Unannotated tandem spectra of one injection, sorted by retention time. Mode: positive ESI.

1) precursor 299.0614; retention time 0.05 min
strong (>30%): 285.0277 268.9958
medium (5-30%): 91.0576 283.0488 73.0472 299.0607 93.0547 227.0407 224.9605 267.0190

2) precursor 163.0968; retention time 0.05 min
strong (>30%): 91.0577 73.0473
medium (5-30%): 149.0447 93.0370
weak (<5%): 75.0265 135.0805 121.0649 123.0809 105.0701 114.0737

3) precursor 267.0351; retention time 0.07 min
strong (>30%): 91.0577 73.0472 229.0002
medium (5-30%): 227.0220 267.0329

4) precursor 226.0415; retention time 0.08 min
strong (>30%): 226.0426
medium (5-30%): 220.2434 208.0579 120.0559 57.0341 113.0484

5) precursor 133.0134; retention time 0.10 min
strong (>30%): 88.0220
medium (5-30%): 105.0700
weak (<5%): 67.0379

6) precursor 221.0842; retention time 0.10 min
strong (>30%): 91.0577 73.0473
medium (5-30%): 221.0847
weak (<5%): 57.0705 111.0805 93.0370 114.0733 109.1013 75.0267 207.0320

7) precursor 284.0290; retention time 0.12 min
strong (>30%): 269.9781 270.0024
medium (5-30%): 91.0575 267.9966 194.9362 252.1232 126.1218 227.0378

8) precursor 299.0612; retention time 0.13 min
strong (>30%): 285.0275 268.9966
medium (5-30%): 91.0578 283.0496 299.0618 227.0408 73.0473
weak (<5%): 93.0545 62.9562 58.9169

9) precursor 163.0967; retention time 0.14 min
strong (>30%): 91.0578 73.0473
medium (5-30%): 149.0448 93.0370
weak (<5%): 75.0265 135.0805 121.0651 105.0701 123.0804 114.0737

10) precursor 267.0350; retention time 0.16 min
strong (>30%): 91.0578 73.0474
medium (5-30%): 229.0009 267.0342 265.0202 252.9837 227.0226 197.7884 139.9244 92.9135

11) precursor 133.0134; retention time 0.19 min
strong (>30%): 88.0220
medium (5-30%): 105.0699
weak (<5%): 118.0412 91.0541

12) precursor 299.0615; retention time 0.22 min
strong (>30%): 299.0613 285.0269
medium (5-30%): 268.9968 91.0579 283.0256 73.0477 128.8891 224.9805 210.9730 101.0568

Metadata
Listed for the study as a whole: Pseudomonas fluorescens CHA0, Pseudomonas donghuensis, Pseudomonas chlororaphis
Mass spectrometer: Q Exactive HF
Preparation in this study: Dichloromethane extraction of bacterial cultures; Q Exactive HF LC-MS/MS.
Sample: extract: dichloromethane
Project: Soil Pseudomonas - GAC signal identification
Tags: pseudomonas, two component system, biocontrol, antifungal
